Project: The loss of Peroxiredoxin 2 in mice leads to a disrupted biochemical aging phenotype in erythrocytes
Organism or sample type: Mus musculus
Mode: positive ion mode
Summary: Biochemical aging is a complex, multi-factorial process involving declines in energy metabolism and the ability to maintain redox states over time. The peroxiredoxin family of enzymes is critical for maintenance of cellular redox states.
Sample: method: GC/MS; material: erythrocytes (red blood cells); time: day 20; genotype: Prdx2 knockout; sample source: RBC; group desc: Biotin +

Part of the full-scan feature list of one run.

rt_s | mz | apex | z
937 | 204.1 | 8.4e4 | -
937 | 96.8 | 8.2e4 | -
937 | 343.3 | 1.2e5 | -
937 | 219.3 | 7.0e4 | -
937 | 355.8 | 6.3e4 | -
938 | 249.0 | 9.8e4 | -
938 | 115.1 | 6.1e4 | -
938 | 162.0 | 8.4e4 | -
938 | 280.0 | 1.1e5 | -
938 | 71.4 | 9.0e4 | -
938 | 326.1 | 9.1e4 | -
938 | 354.7 | 7.9e4 | -
938 | 324.5 | 6.8e4 | -
938 | 253.1 | 5.8e4 | -
939 | 133.0 | 2.2e5 | -
939 | 190.5 | 1.3e5 | -
939 | 329.0 | 6.1e4 | -
939 | 197.2 | 6.6e4 | 1
939 | 343.1 | 1.4e5 | 1
939 | 204.4 | 9.5e4 | -
939 | 210.2 | 6.8e4 | -
939 | 399.1 | 6.0e4 | -
940 | 250.1 | 7.7e4 | -
940 | 134.0 | 6.9e4 | -
940 | 356.2 | 8.9e4 | -
940 | 431.2 | 8.3e4 | 1
940 | 72.0 | 6.8e4 | -
940 | 223.2 | 6.8e4 | -
940 | 401.1 | 6.5e4 | -
941 | 266.2 | 8.2e4 | -
941 | 131.2 | 7.8e4 | -
941 | 190.6 | 1.7e5 | -
941 | 313.3 | 8.5e4 | -
941 | 132.6 | 1.3e5 | -
941 | 340.3 | 1.0e5 | -
941 | 251.1 | 7.9e4 | -
941 | 103.0 | 6.5e4 | -
942 | 415.1 | 1.3e5 | 1
942 | 118.7 | 7.3e4 | -
942 | 205.6 | 1.2e5 | -
942 | 204.7 | 1.0e5 | -
942 | 430.2 | 7.2e4 | -
942 | 328.0 | 6.0e4 | -
942 | 146.6 | 1.4e5 | -
942 | 55.1 | 7.9e4 | -
943 | 222.3 | 7.6e4 | -
943 | 268.1 | 9.2e4 | -
943 | 117.1 | 7.8e4 | -
943 | 311.1 | 6.2e4 | -
943 | 431.2 | 6.6e4 | -
944 | 197.2 | 6.6e4 | -
944 | 204.3 | 9.5e4 | -
944 | 218.5 | 7.0e4 | -
944 | 179.1 | 6.1e4 | -
945 | 71.1 | 6.1e4 | -
945 | 222.2 | 9.7e4 | -
945 | 96.8 | 7.4e4 | -
945 | 204.6 | 7.0e4 | -
945 | 129.1 | 6.6e4 | -
945 | 145.3 | 6.6e4 | -
945 | 115.3 | 6.2e4 | -
945 | 223.2 | 6.1e4 | -
945 | 134.1 | 5.8e4 | -
946 | 280.4 | 1.5e5 | -
946 | 132.1 | 7.6e4 | -
946 | 194.0 | 6.9e4 | -
946 | 401.0 | 7.5e4 | -
946 | 340.1 | 8.3e4 | -
946 | 219.1 | 7.3e4 | -
946 | 430.4 | 6.4e4 | -
946 | 356.2 | 9.4e4 | -
946 | 163.0 | 7.2e4 | -
946 | 78.1 | 6.1e4 | -
947 | 284.2 | 8.0e4 | -
947 | 148.1 | 1.4e5 | -
947 | 135.1 | 1.2e5 | -
948 | 119.1 | 1.0e5 | -
948 | 132.2 | 8.4e4 | -
948 | 205.1 | 1.5e5 | -
948 | 249.0 | 8.7e4 | -
948 | 77.1 | 7.2e4 | -
948 | 76.2 | 7.7e4 | -
948 | 310.9 | 6.0e4 | -
949 | 264.6 | 6.0e4 | -
949 | 145.4 | 5.9e4 | -
949 | 146.0 | 1.1e5 | -
949 | 131.2 | 9.4e4 | -
949 | 60.9 | 5.8e4 | -
949 | 192.1 | 1.5e5 | -
949 | 179.1 | 7.1e4 | -
950 | 81.5 | 7.0e4 | -
950 | 416.1 | 6.8e4 | -
950 | 265.1 | 1.2e5 | -
950 | 249.2 | 9.4e4 | -
950 | 267.1 | 1.6e5 | -
950 | 220.8 | 1.2e5 | -
950 | 95.3 | 1.0e5 | -
950 | 203.1 | 6.2e4 | -
950 | 146.3 | 1.3e5 | -
950 | 204.8 | 9.2e4 | -
950 | 344.2 | 6.4e4 | -
950 | 103.0 | 6.1e4 | -
951 | 430.1 | 8.8e4 | -
951 | 326.1 | 9.5e4 | -
951 | 179.0 | 6.6e4 | -
951 | 96.8 | 1.2e5 | -
951 | 210.0 | 7.6e4 | -
951 | 295.2 | 7.3e4 | -
951 | 324.2 | 6.4e4 | -
951 | 69.1 | 6.7e4 | -
951 | 339.1 | 6.0e4 | -
952 | 115.0 | 7.6e4 | -
952 | 312.3 | 1.7e5 | -
952 | 431.2 | 8.6e4 | -
952 | 146.6 | 2.0e5 | -
952 | 268.1 | 8.8e4 | -
952 | 339.8 | 7.8e4 | -
952 | 71.2 | 5.8e4 | -
952 | 221.1 | 1.9e5 | -
952 | 415.3 | 1.1e5 | -
952 | 129.1 | 8.6e4 | -
952 | 310.6 | 8.5e4 | -
952 | 328.3 | 6.4e4 | -
953 | 117.0 | 7.9e4 | -
953 | 313.3 | 5.9e4 | -
953 | 280.5 | 1.7e5 | -
953 | 310.0 | 7.0e4 | -
953 | 72.1 | 1.3e5 | -
953 | 266.1 | 7.3e4 | -
953 | 190.0 | 6.0e4 | -
953 | 203.2 | 6.0e4 | -
954 | 284.1 | 7.0e4 | -
954 | 130.6 | 6.6e4 | -
954 | 55.1 | 8.1e4 | -
954 | 279.8 | 8.8e4 | -
954 | 146.0 | 8.5e4 | -
954 | 116.3 | 6.3e4 | -
955 | 205.2 | 1.3e5 | -
955 | 340.2 | 1.1e5 | -
955 | 401.1 | 7.4e4 | -
955 | 284.4 | 6.9e4 | -
955 | 59.1 | 8.7e4 | -
955 | 132.2 | 8.3e4 | -
956 | 283.2 | 2.5e5 | -
956 | 193.3 | 9.4e4 | -
956 | 71.1 | 6.9e4 | -
956 | 202.6 | 6.1e4 | -
956 | 145.4 | 8.1e4 | -
956 | 204.3 | 7.0e4 | -
956 | 85.1 | 6.4e4 | -
956 | 647.5 | 5.9e4 | -
956 | 57.1 | 1.0e5 | -
957 | 356.2 | 7.9e4 | -
957 | 195.1 | 6.5e4 | -
957 | 313.2 | 6.1e4 | -
957 | 253.2 | 6.0e4 | -
957 | 96.8 | 9.9e4 | -
957 | 161.1 | 7.3e4 | -
957 | 309.2 | 2.6e5 | 1
957 | 146.3 | 9.8e4 | -
957 | 163.1 | 9.5e4 | -
957 | 81.1 | 6.8e4 | -
957 | 269.0 | 6.6e4 | 1
957 | 76.2 | 6.1e4 | -
957 | 399.0 | 6.4e4 | -
958 | 72.4 | 2.0e5 | -
958 | 204.6 | 1.1e5 | -
958 | 129.1 | 1.0e5 | -
958 | 67.1 | 8.5e4 | -
958 | 297.3 | 7.4e4 | -
959 | 221.2 | 1.5e5 | -
959 | 280.1 | 1.2e5 | -
959 | 312.4 | 7.0e4 | -
959 | 135.1 | 9.5e4 | -
959 | 194.1 | 9.3e4 | -
960 | 132.5 | 1.1e5 | -
960 | 268.1 | 9.6e4 | -
960 | 146.0 | 1.2e5 | -
960 | 251.1 | 7.8e4 | -
960 | 327.0 | 1.5e5 | -
960 | 295.0 | 7.0e4 | -
960 | 222.1 | 6.6e4 | -
961 | 163.1 | 6.5e4 | -
961 | 103.0 | 5.9e4 | -
961 | 205.1 | 1.5e5 | -
961 | 95.2 | 6.9e4 | -
961 | 430.1 | 9.0e4 | -
961 | 161.0 | 6.8e4 | -
961 | 82.0 | 6.0e4 | -
962 | 190.3 | 9.4e4 | -
962 | 356.2 | 8.7e4 | -
962 | 340.1 | 8.0e4 | -
962 | 195.1 | 6.2e4 | -
962 | 72.4 | 2.3e5 | -
962 | 266.3 | 8.1e4 | -
963 | 279.2 | 7.4e4 | -
963 | 416.3 | 6.0e4 | -
963 | 324.9 | 1.2e5 | -
963 | 210.1 | 1.0e5 | -
963 | 146.7 | 2.3e5 | -
